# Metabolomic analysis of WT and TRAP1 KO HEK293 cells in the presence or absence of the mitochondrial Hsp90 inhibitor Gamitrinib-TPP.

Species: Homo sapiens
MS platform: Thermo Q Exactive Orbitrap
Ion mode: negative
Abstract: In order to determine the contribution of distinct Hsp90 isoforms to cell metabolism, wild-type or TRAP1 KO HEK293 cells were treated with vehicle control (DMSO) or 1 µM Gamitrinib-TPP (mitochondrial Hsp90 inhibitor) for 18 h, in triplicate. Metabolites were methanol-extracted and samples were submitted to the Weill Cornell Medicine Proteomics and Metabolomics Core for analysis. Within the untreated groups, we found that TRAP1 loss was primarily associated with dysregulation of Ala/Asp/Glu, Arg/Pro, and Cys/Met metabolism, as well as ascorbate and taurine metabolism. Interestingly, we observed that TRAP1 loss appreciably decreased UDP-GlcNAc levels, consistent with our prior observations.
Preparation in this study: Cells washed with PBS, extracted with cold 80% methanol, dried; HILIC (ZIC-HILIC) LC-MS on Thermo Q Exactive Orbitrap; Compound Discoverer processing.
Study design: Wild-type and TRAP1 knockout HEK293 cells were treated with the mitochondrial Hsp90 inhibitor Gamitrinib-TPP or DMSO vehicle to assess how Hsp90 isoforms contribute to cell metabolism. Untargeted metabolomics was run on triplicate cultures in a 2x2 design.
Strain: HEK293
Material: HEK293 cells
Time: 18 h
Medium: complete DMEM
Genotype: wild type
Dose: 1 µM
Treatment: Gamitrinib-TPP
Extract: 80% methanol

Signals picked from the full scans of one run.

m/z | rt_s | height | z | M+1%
89.024 | 33 | 2.3e6 | - | -
89.024 | 42 | 2.3e6 | - | -
141.017 | 52 | 5.0e6 | - | -
141.017 | 66 | 5.3e6 | - | -
98.025 | 77 | 9.8e5 | - | -
89.024 | 113 | 2.2e6 | - | -
141.017 | 117 | 6.1e6 | - | -
417.322 | 121 | 8.7e6 | 1 | 25
265.148 | 121 | 1.2e6 | 1 | 12
393.278 | 121 | 6.6e5 | 1 | 25
389.291 | 122 | 4.4e6 | 1 | 21
473.218 | 123 | 1.1e6 | 1 | 28
283.264 | 126 | 3.6e6 | 1 | 19
281.249 | 126 | 4.3e5 | 1 | 20
255.233 | 130 | 5.3e6 | 1 | 17
144.965 | 130 | 2.3e6 | - | -
155.002 | 132 | 2.0e6 | - | -
227.202 | 133 | 4.8e5 | 1 | 18
233.046 | 136 | 4.9e5 | 1 | 5
257.176 | 137 | 1.0e6 | 1 | 15
199.170 | 139 | 7.9e5 | 1 | 15
141.017 | 144 | 6.8e6 | - | -
171.139 | 148 | 1.1e6 | 1 | 10
89.024 | 150 | 2.1e6 | - | -
141.017 | 155 | 6.6e6 | - | -
157.123 | 155 | 1.0e6 | 1 | 9
150.002 | 165 | 6.7e5 | 1 | 7
155.002 | 170 | 1.9e6 | - | -
92.025 | 187 | 1.2e6 | 1 | 4
97.041 | 187 | 7.5e5 | - | -
112.986 | 190 | 3.4e7 | 1 | 2
129.056 | 190 | 8.1e6 | 1 | 7
141.017 | 191 | 7.1e6 | - | -
166.994 | 193 | 1.2e6 | - | -
141.017 | 197 | 7.1e6 | - | -
112.999 | 201 | 1.2e6 | - | -
130.059 | 201 | 5.2e5 | - | -
89.024 | 217 | 2.1e6 | - | -
97.041 | 219 | 7.8e5 | - | -
89.024 | 226 | 2.0e6 | - | -
89.024 | 242 | 2.0e6 | - | -
141.017 | 243 | 6.8e6 | - | -
353.049 | 263 | 3.7e6 | 1 | 21
168.067 | 263 | 2.9e6 | 1 | 9
115.040 | 275 | 2.2e6 | 1 | 6
89.025 | 275 | 1.9e6 | - | -
155.002 | 282 | 1.7e6 | - | -
166.994 | 282 | 1.1e6 | - | -
89.025 | 284 | 1.9e6 | - | -
112.986 | 286 | 7.9e5 | - | -
111.020 | 293 | 8.7e5 | 1 | 5
166.994 | 299 | 1.1e6 | - | -
166.994 | 307 | 1.2e6 | - | -
89.024 | 313 | 2.0e6 | - | -
190.054 | 322 | 1.4e6 | 1 | 8
89.025 | 326 | 1.9e6 | - | -
112.052 | 360 | 6.7e5 | 1 | 5
89.025 | 368 | 1.8e6 | - | -
85.030 | 372 | 9.7e5 | 1 | 5
97.041 | 377 | 6.8e5 | - | -
89.024 | 382 | 2.1e6 | - | -
192.034 | 405 | 1.8e6 | 1 | 7
89.024 | 413 | 2.1e6 | - | -
114.020 | 414 | 5.5e5 | - | -
164.072 | 417 | 2.2e7 | - | -
101.024 | 419 | 5.7e5 | - | -
246.075 | 422 | 1.4e6 | - | -
164.072 | 423 | 3.2e7 | 1 | 10
147.045 | 423 | 5.5e5 | 1 | 11
89.025 | 426 | 2.2e6 | - | -
127.015 | 429 | 7.7e5 | - | -
132.012 | 431 | 1.2e6 | 1 | 5
130.087 | 437 | 5.0e7 | 1 | 0
131.091 | 437 | 3.4e6 | 1 | 3
89.024 | 437 | 2.2e6 | - | -
127.015 | 437 | 8.1e5 | - | -
97.041 | 438 | 6.8e5 | - | -
281.099 | 440 | 5.8e5 | 1 | 8
218.103 | 442 | 1.2e7 | 1 | 10
300.107 | 443 | 4.6e5 | 1 | 14
101.024 | 444 | 6.2e5 | - | -
156.991 | 444 | 5.4e5 | - | -
92.025 | 449 | 6.8e5 | - | -
130.051 | 453 | 1.5e6 | 1 | 6
114.020 | 455 | 5.8e5 | - | -
166.018 | 457 | 1.0e6 | 1 | 5
212.091 | 458 | 1.6e6 | 1 | 9
283.164 | 458 | 3.9e5 | 1 | 15
181.051 | 462 | 6.0e5 | 1 | 10
97.041 | 463 | 5.8e5 | - | -
156.991 | 468 | 5.6e5 | - | -
101.024 | 469 | 6.2e5 | - | -
326.125 | 471 | 4.4e5 | 1 | 18
89.024 | 473 | 4.2e6 | - | -
203.083 | 478 | 3.3e6 | 1 | 12
160.062 | 480 | 9.2e5 | 1 | 6
89.024 | 481 | 5.1e7 | - | -
148.044 | 482 | 7.7e6 | 1 | 6
292.140 | 482 | 7.4e5 | 1 | 13
230.047 | 484 | 9.8e5 | 1 | 8
112.986 | 485 | 7.2e5 | - | -
288.986 | 485 | 6.8e5 | - | -
243.062 | 485 | 6.3e5 | 1 | 12
143.108 | 485 | 6.1e5 | - | -
89.022 | 485 | 6.1e5 | - | -
92.025 | 486 | 6.0e5 | - | -
187.042 | 487 | 9.8e6 | 1 | 7
89.024 | 490 | 1.0e8 | 1 | 3
171.028 | 490 | 2.1e6 | 1 | 6
201.038 | 490 | 1.3e6 | 1 | 6
186.046 | 491 | 2.5e6 | 1 | 8
87.009 | 491 | 1.2e6 | - | -
89.022 | 494 | 6.4e5 | - | -
89.024 | 496 | 8.6e7 | - | -
146.966 | 500 | 6.2e5 | - | -
141.017 | 502 | 1.1e7 | - | -
223.020 | 502 | 4.5e5 | - | -
198.075 | 510 | 8.1e5 | 1 | 8
151.026 | 512 | 1.4e6 | 1 | 6
156.991 | 512 | 5.4e5 | - | -
117.075 | 513 | 1.1e6 | 1 | 2
151.061 | 516 | 8.9e5 | 1 | 7
116.072 | 517 | 2.0e7 | 1 | 0
117.075 | 518 | 1.1e6 | 1 | 2
127.015 | 518 | 8.4e5 | 1 | 7
115.040 | 518 | 6.9e5 | - | -
213.013 | 518 | 5.9e5 | 1 | 6
280.104 | 518 | 4.9e5 | 1 | 11
114.056 | 519 | 7.5e6 | 1 | 6
128.030 | 519 | 7.4e5 | - | -
143.108 | 519 | 6.6e5 | - | -
128.035 | 522 | 1.0e8 | 1 | 0
129.039 | 522 | 5.8e6 | 1 | 2
257.078 | 522 | 1.6e6 | 1 | 11
430.084 | 522 | 5.4e5 | 1 | 15
279.060 | 523 | 3.5e6 | 1 | 10
111.020 | 523 | 4.2e5 | - | -
155.010 | 523 | 3.8e5 | 1 | 12
128.031 | 524 | 6.2e5 | - | -
115.040 | 526 | 7.0e5 | - | -
112.986 | 528 | 7.4e5 | - | -
210.038 | 531 | 1.9e6 | - | -
302.001 | 531 | 5.6e5 | - | -
308.099 | 535 | 5.9e5 | 1 | 12
98.025 | 541 | 3.8e5 | - | -
217.003 | 543 | 1.3e6 | 1 | 7
215.033 | 545 | 2.3e6 | 1 | 7
228.049 | 545 | 4.7e5 | 1 | 7
201.026 | 548 | 2.1e6 | 1 | 3
146.046 | 549 | 2.1e7 | 1 | 6
179.056 | 549 | 1.5e6 | 1 | 10
326.109 | 549 | 1.2e6 | 1 | 12
116.035 | 549 | 8.6e5 | 1 | 4
242.052 | 549 | 4.7e5 | 1 | 7
217.030 | 550 | 7.8e5 | - | -
180.067 | 553 | 1.2e7 | - | -
262.070 | 553 | 1.1e6 | 1 | 12
127.001 | 556 | 7.4e5 | - | -
114.020 | 556 | 5.8e5 | - | -
157.037 | 559 | 1.3e6 | 1 | 5
89.025 | 566 | 5.1e6 | - | -
172.958 | 571 | 3.0e6 | - | -
232.979 | 571 | 5.9e5 | - | -
181.072 | 572 | 5.6e6 | 1 | 7
217.048 | 572 | 1.3e6 | 1 | 7
238.093 | 572 | 6.1e5 | 1 | 10
208.935 | 576 | 6.4e5 | - | -
161.046 | 580 | 8.2e5 | - | -
161.046 | 585 | 1.8e6 | - | -
89.024 | 591 | 9.6e6 | - | -
156.991 | 591 | 6.9e5 | 1 | 6
141.017 | 593 | 1.2e7 | 1 | 4
71.014 | 593 | 1.5e6 | - | -
164.039 | 593 | 7.0e5 | - | -
305.023 | 593 | 5.4e5 | 1 | 10
149.046 | 594 | 1.1e6 | - | -
223.020 | 594 | 1.0e6 | - | -
344.102 | 594 | 5.1e5 | 1 | 15
321.080 | 594 | 4.2e5 | - | -
105.019 | 596 | 5.4e5 | - | -
242.052 | 599 | 2.6e6 | - | -
127.015 | 599 | 8.5e5 | - | -
359.120 | 599 | 8.2e5 | - | -
115.040 | 599 | 7.5e5 | - | -
112.986 | 601 | 6.6e5 | - | -
212.024 | 601 | 5.4e5 | 1 | 7
88.040 | 604 | 2.9e6 | 1 | 1
71.014 | 604 | 1.9e6 | - | -
310.115 | 604 | 1.7e6 | 1 | 11
294.069 | 604 | 4.6e5 | 1 | 9
101.024 | 605 | 3.3e6 | 1 | 5
130.051 | 605 | 1.8e6 | 1 | 6
212.065 | 607 | 2.0e6 | 1 | 7
87.009 | 607 | 1.7e6 | - | -
88.004 | 607 | 1.1e6 | - | -
119.035 | 608 | 7.7e6 | 1 | 5
310.126 | 608 | 4.6e6 | 1 | 11
161.046 | 608 | 3.9e6 | 1 | 7
143.035 | 608 | 3.0e6 | - | -
179.056 | 609 | 2.5e7 | 1 | 7
